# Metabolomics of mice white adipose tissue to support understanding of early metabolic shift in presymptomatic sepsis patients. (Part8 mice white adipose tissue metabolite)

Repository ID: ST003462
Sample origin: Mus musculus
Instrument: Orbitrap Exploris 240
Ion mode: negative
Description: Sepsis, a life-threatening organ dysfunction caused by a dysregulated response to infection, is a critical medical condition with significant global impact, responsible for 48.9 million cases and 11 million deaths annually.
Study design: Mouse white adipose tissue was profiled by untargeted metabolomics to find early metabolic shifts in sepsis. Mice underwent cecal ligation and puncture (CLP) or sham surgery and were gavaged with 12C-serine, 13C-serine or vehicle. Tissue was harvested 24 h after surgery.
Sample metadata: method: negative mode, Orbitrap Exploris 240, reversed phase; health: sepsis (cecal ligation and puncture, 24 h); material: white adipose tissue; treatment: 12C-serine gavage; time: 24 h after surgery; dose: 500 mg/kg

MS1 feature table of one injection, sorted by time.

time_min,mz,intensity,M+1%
1.40,138.860,5.9e4,-
1.40,246.955,5.4e4,-
1.40,98.907,4.8e4,-
1.40,149.887,3.6e4,-
1.40,150.983,3.2e4,-
1.40,297.043,3.2e4,-
1.40,360.082,3.0e4,-
1.41,256.955,1.1e5,-
1.41,153.900,5.6e4,-
1.41,210.884,4.9e4,-
1.41,210.950,4.5e4,-
1.41,179.981,4.0e4,-
1.41,248.887,3.6e4,-
1.41,228.960,3.6e4,-
1.41,258.916,2.8e4,-
1.42,212.882,3.7e4,-
1.43,343.995,7.5e4,17
1.43,234.761,2.8e4,-
1.43,237.924,2.7e4,-
1.44,287.052,9.7e4,-
1.44,334.838,6.0e4,24
1.44,111.020,5.5e4,-
1.44,232.764,3.7e4,-
1.48,344.947,1.4e5,-
1.48,160.061,1.1e5,-
1.48,346.944,9.9e4,-
1.48,354.976,8.8e4,-
1.48,319.000,5.2e4,-
1.48,308.971,5.0e4,-
1.48,256.059,4.0e4,-
1.48,325.114,3.2e4,-
1.48,365.005,3.2e4,-
1.48,334.076,3.1e4,-
1.48,259.986,2.9e4,-
1.48,371.120,2.9e4,-
1.53,178.880,7.7e4,-
1.53,230.843,6.2e4,-
1.53,180.879,3.1e4,-
1.54,287.926,9.2e4,-
1.54,220.909,6.9e4,-
1.54,297.955,6.6e4,-
1.54,240.872,6.0e4,-
1.54,210.879,5.5e4,-
1.54,289.923,5.1e4,-
1.55,162.893,1.4e5,-
1.55,133.907,1.3e5,-
1.55,130.062,1.3e5,-
1.55,148.879,1.2e5,-
1.55,91.912,1.0e5,-
1.55,352.853,9.5e4,-
1.55,303.913,8.9e4,-
1.55,160.893,8.8e4,-
1.55,156.895,7.3e4,-
1.55,158.908,6.9e4,-
1.55,315.864,6.7e4,-
1.55,161.894,6.5e4,-
1.55,125.899,6.3e4,-
1.55,463.794,5.9e4,-
1.55,190.888,5.3e4,-
1.55,146.931,5.2e4,-
1.55,158.893,4.7e4,-
1.55,199.936,4.2e4,-
1.55,188.888,4.0e4,-
1.55,161.926,3.5e4,-
1.55,187.889,3.2e4,-
1.55,93.909,3.1e4,-
1.55,229.987,3.0e4,-
1.55,142.947,2.9e4,-
1.55,114.918,2.6e4,-
1.56,344.866,9.7e4,-
1.56,159.894,9.3e4,-
1.56,164.895,5.8e4,-
1.56,200.933,4.6e4,-
1.56,193.877,4.0e4,-
1.56,184.890,3.1e4,-
1.56,87.009,2.8e4,-
1.56,208.934,2.7e4,-
1.57,254.015,9.5e4,-
1.57,327.910,7.6e4,-
1.57,281.905,7.2e4,-
1.57,129.019,6.5e4,-
1.57,191.020,6.4e4,-
1.57,112.988,6.4e4,-
1.57,287.002,6.1e4,-
1.57,111.009,5.9e4,-
1.57,435.867,5.4e4,-
1.57,319.878,4.4e4,-
1.57,142.999,4.1e4,-
1.57,306.989,4.0e4,-
1.57,71.014,3.6e4,-
1.57,351.861,3.6e4,-
1.57,307.903,3.5e4,-
1.57,338.891,3.3e4,-
1.57,317.932,3.1e4,-
1.57,188.913,3.0e4,-
1.57,85.030,2.7e4,-
1.57,313.889,2.6e4,-
1.57,425.838,2.6e4,-
1.58,353.858,4.9e4,-
1.61,133.014,9.6e4,-
1.63,207.051,3.9e4,-
1.69,169.907,6.0e4,-
1.69,119.908,5.3e4,-
1.69,85.947,5.0e4,-
1.69,295.882,4.1e4,-
1.69,195.907,3.6e4,-
1.69,173.876,3.2e4,-
1.69,255.861,3.2e4,-
1.72,275.919,6.7e4,-
1.72,155.910,4.5e4,-
1.73,289.904,1.1e5,-
1.73,299.932,1.0e5,-
1.73,279.875,6.8e4,-
1.73,281.872,4.8e4,-
1.73,291.901,3.8e4,-
1.74,155.010,1.3e5,-
1.74,111.020,1.2e5,-
1.75,455.759,3.4e4,-
1.77,656.715,8.5e4,28
1.77,500.785,3.8e4,-
1.77,611.718,3.4e4,-
1.78,133.907,1.0e5,-
1.78,252.916,7.6e4,-
1.78,171.879,5.2e4,-
1.78,126.874,5.1e4,-
1.78,218.867,3.0e4,-
1.80,453.786,6.9e4,-
1.80,482.790,3.8e4,38
1.80,455.787,3.3e4,-
1.81,326.830,8.9e4,-
1.81,153.900,4.6e4,-
1.81,322.045,4.3e4,-
1.83,193.877,3.5e4,-
1.83,328.828,3.3e4,-
1.83,260.994,3.0e4,-
1.84,134.988,8.5e4,-
1.84,238.858,3.4e4,-
1.86,216.872,3.8e4,-
1.86,332.796,2.6e4,-
1.87,133.907,7.9e4,-
1.87,461.795,6.2e4,-
1.87,498.785,5.3e4,20
1.87,308.864,3.6e4,-
1.87,263.866,3.6e4,-
1.87,554.720,3.0e4,-
1.88,297.827,3.7e4,-
1.88,416.797,2.9e4,-
1.88,207.919,2.7e4,-
1.89,187.861,6.1e4,-
1.91,316.801,2.8e4,-
1.92,183.848,5.4e4,-
1.92,185.845,4.1e4,-
1.93,246.965,3.5e4,-
1.94,293.885,9.4e4,-
1.94,177.957,2.9e4,-
1.94,250.929,2.9e4,-
1.95,133.907,1.0e5,-
1.95,221.947,5.3e4,-
1.95,285.853,4.8e4,-
1.95,203.844,4.4e4,-
1.96,317.937,9.4e4,-
1.96,319.934,4.9e4,-
1.96,327.966,4.8e4,-
1.98,191.867,3.2e4,-
2.03,211.918,4.6e4,-
2.04,189.871,1.4e5,-
2.04,165.844,1.0e5,-
2.04,123.878,1.0e5,-
2.04,228.846,9.2e4,-
2.04,283.856,8.1e4,-
2.04,265.890,8.0e4,-
2.04,242.887,6.4e4,-
2.04,145.881,6.4e4,-
2.04,177.845,4.3e4,-
2.05,213.873,1.2e5,-
2.05,173.926,1.1e5,-
2.05,143.884,9.0e4,-
2.05,119.908,8.4e4,-
2.05,85.947,8.4e4,-
2.05,130.936,3.1e4,-
2.05,255.861,3.0e4,-
2.05,121.904,2.8e4,-
2.07,102.934,6.5e4,-
2.07,101.934,4.9e4,-
2.07,134.895,4.2e4,-
2.07,115.921,4.0e4,-
2.09,169.899,6.8e4,-
2.09,225.915,6.3e4,-
2.09,179.928,5.7e4,-
2.09,189.957,4.9e4,-
2.09,144.959,4.1e4,-
2.10,262.909,1.3e5,-
2.10,233.947,1.2e5,-
2.10,157.968,9.4e4,-
2.10,346.880,8.5e4,-
2.10,259.910,8.0e4,-
2.10,260.909,7.9e4,-
2.10,256.911,7.5e4,-
2.10,227.937,7.3e4,-
2.10,155.952,6.8e4,-
2.10,422.896,6.0e4,-
2.10,178.920,6.0e4,-
2.10,334.880,5.9e4,-
2.10,99.926,5.8e4,-
2.10,188.949,5.2e4,-
2.10,264.912,5.1e4,-
2.10,172.947,4.8e4,-
2.10,261.910,4.8e4,-
2.10,229.952,4.8e4,-
2.10,412.867,4.5e4,-
2.10,258.909,4.4e4,-
2.10,377.898,4.0e4,-
2.10,537.809,3.8e4,-
2.10,273.901,3.3e4,-
2.10,204.993,2.9e4,-
2.10,217.883,2.8e4,-
2.10,183.947,2.8e4,-
2.10,392.885,2.7e4,-
2.12,350.875,3.6e4,-
2.13,379.877,7.6e4,10
2.13,102.933,6.6e4,-
2.13,369.848,6.0e4,-
2.14,210.885,4.2e4,-
2.14,339.838,3.2e4,-
2.15,126.881,1.0e5,-
2.15,187.861,4.7e4,-
2.15,183.848,4.7e4,-
2.15,189.858,3.6e4,-
2.15,178.880,3.2e4,-
2.15,238.858,2.9e4,-
2.19,133.907,9.4e4,-
2.19,217.871,2.9e4,-
2.20,102.934,7.7e4,-
2.23,179.842,3.8e4,-
2.24,199.805,6.5e4,-
2.24,232.859,3.2e4,-
2.24,215.905,2.8e4,-
2.25,177.845,3.7e4,-
2.25,208.935,2.6e4,-
2.28,203.844,4.6e4,-
2.29,133.907,1.2e5,-
2.29,191.020,3.4e4,-
2.30,463.794,5.7e4,-
2.33,191.867,3.3e4,-
2.36,85.947,1.3e5,-
2.36,165.844,1.0e5,-
2.36,101.934,8.9e4,-
2.36,115.921,7.6e4,-
2.36,134.895,7.2e4,-
2.36,130.936,5.9e4,-
2.36,157.863,5.5e4,-
2.36,163.897,5.3e4,-
2.36,309.856,5.0e4,-
2.36,99.926,5.0e4,-
2.36,121.904,4.2e4,-
2.36,142.914,3.6e4,-
2.36,261.851,3.3e4,-
2.36,158.939,3.1e4,-
2.36,147.947,2.9e4,-
2.36,199.851,2.9e4,-
2.36,211.918,2.9e4,-
2.36,145.923,2.7e4,-
2.37,173.876,3.5e4,-
2.37,218.867,3.2e4,-
2.37,257.857,3.0e4,-
2.38,159.860,3.9e4,-
2.38,128.871,3.1e4,-
2.41,102.934,7.1e4,-
2.42,228.846,8.5e4,-
2.45,126.881,1.3e5,-
2.45,128.878,9.0e4,-
2.45,210.884,2.9e4,-
2.45,149.887,2.9e4,-
2.45,248.887,2.8e4,-
2.45,316.801,2.8e4,-
2.46,187.861,6.9e4,-
2.46,159.869,5.3e4,-
2.46,153.900,4.9e4,-
2.46,98.907,4.9e4,-
2.46,183.848,4.8e4,-
2.46,334.838,4.7e4,-
2.46,189.858,4.0e4,-
2.46,185.845,3.7e4,-
2.46,172.830,3.5e4,-
2.46,193.877,3.3e4,-
2.46,554.720,3.2e4,-
2.46,92.920,3.0e4,-
2.49,102.934,6.4e4,-
2.50,111.020,6.6e4,-
2.50,197.890,4.7e4,-
2.51,461.795,4.0e4,-
2.52,181.995,4.0e4,-
2.55,133.907,1.0e5,-
2.60,102.934,7.1e4,-
2.61,242.887,7.6e4,-
2.62,128.035,3.6e4,-
2.62,262.929,3.5e4,-
2.64,134.988,8.1e4,-
2.66,213.873,1.4e5,-
2.66,115.921,3.2e4,-
2.67,143.884,1.0e5,-
2.67,119.908,9.3e4,-
2.67,240.872,5.2e4,-
2.67,163.897,3.9e4,-
2.67,134.895,3.6e4,-
2.67,101.934,3.6e4,-
2.69,102.934,7.1e4,-
2.71,103.920,5.4e4,-
2.71,126.874,4.1e4,-
2.71,211.831,2.6e4,-
2.73,123.878,1.2e5,-
2.73,332.796,2.8e4,-
2.78,295.882,4.1e4,-
2.86,119.907,1.1e5,-
2.86,265.890,9.6e4,-
2.86,102.934,7.8e4,-
2.86,171.879,5.3e4,-
2.86,287.926,3.4e4,-
2.86,121.905,3.0e4,-
2.90,210.879,6.3e4,-
2.93,218.868,3.0e4,-
2.94,293.885,1.1e5,-
2.95,216.870,4.2e4,-
2.95,184.856,2.9e4,-
2.97,230.843,5.6e4,-
2.97,244.884,2.9e4,-
2.98,283.856,7.9e4,-
3.00,102.933,7.8e4,-
3.03,119.907,1.3e5,-
3.03,133.907,1.1e5,-
3.03,101.934,7.2e4,-
3.03,134.895,6.6e4,-
3.03,163.897,6.1e4,-
3.03,267.887,3.5e4,-
3.09,133.907,1.3e5,-
3.09,169.907,7.6e4,-
3.09,145.941,5.1e4,-
3.09,195.907,4.4e4,-
3.12,85.947,1.4e5,-
3.12,102.934,7.7e4,-
3.12,115.921,6.7e4,-
3.12,101.934,5.8e4,-
3.12,99.926,5.0e4,-
3.12,98.939,3.3e4,-
3.18,102.934,9.0e4,-
3.19,85.947,1.2e5,-
3.19,134.895,7.1e4,-
3.19,163.897,6.9e4,-
3.19,99.926,6.4e4,-
3.19,115.921,5.6e4,-
3.19,130.936,5.3e4,-
3.19,285.853,5.3e4,-
3.19,98.939,3.1e4,-
3.22,208.934,2.6e4,-
3.24,101.934,7.0e4,-
3.24,163.897,6.0e4,-
3.24,134.895,5.5e4,-
3.24,216.870,4.7e4,-
3.24,121.905,3.9e4,-
3.24,142.914,3.0e4,-
3.24,218.868,2.9e4,-
3.28,303.913,8.8e4,-
3.30,654.720,4.1e4,-
3.32,242.078,4.9e4,-
3.32,469.782,3.0e4,-
3.33,102.933,8.9e4,-
3.33,408.789,2.6e4,-
3.36,498.785,6.2e4,-
3.37,611.718,4.3e4,33
3.39,218.868,2.8e4,-
3.46,252.916,8.9e4,-
3.46,216.870,4.2e4,-
3.56,133.907,1.1e5,-
3.56,218.868,3.0e4,-
3.57,102.934,7.7e4,-
3.59,163.897,4.4e4,-
3.61,119.907,1.0e5,-
3.61,500.785,5.6e4,-
3.61,134.895,4.6e4,-
3.61,115.921,4.6e4,-
3.64,210.884,2.9e4,-
3.65,145.941,5.8e4,-
3.65,556.720,2.7e4,-
3.67,134.047,3.8e4,-
3.73,85.947,1.1e5,-
3.73,119.907,8.2e4,-
3.73,101.934,7.1e4,-
3.73,115.921,4.3e4,-
3.73,130.936,4.2e4,-
3.73,99.926,3.7e4,-
3.73,117.929,3.7e4,-
3.73,224.921,3.1e4,-
3.73,216.872,3.1e4,-
3.73,147.947,2.9e4,-
3.73,121.905,2.6e4,-
3.80,453.786,7.3e4,-
3.80,466.792,4.1e4,-
3.85,484.790,3.9e4,-
3.86,226.901,7.7e4,-
3.86,220.909,6.4e4,-
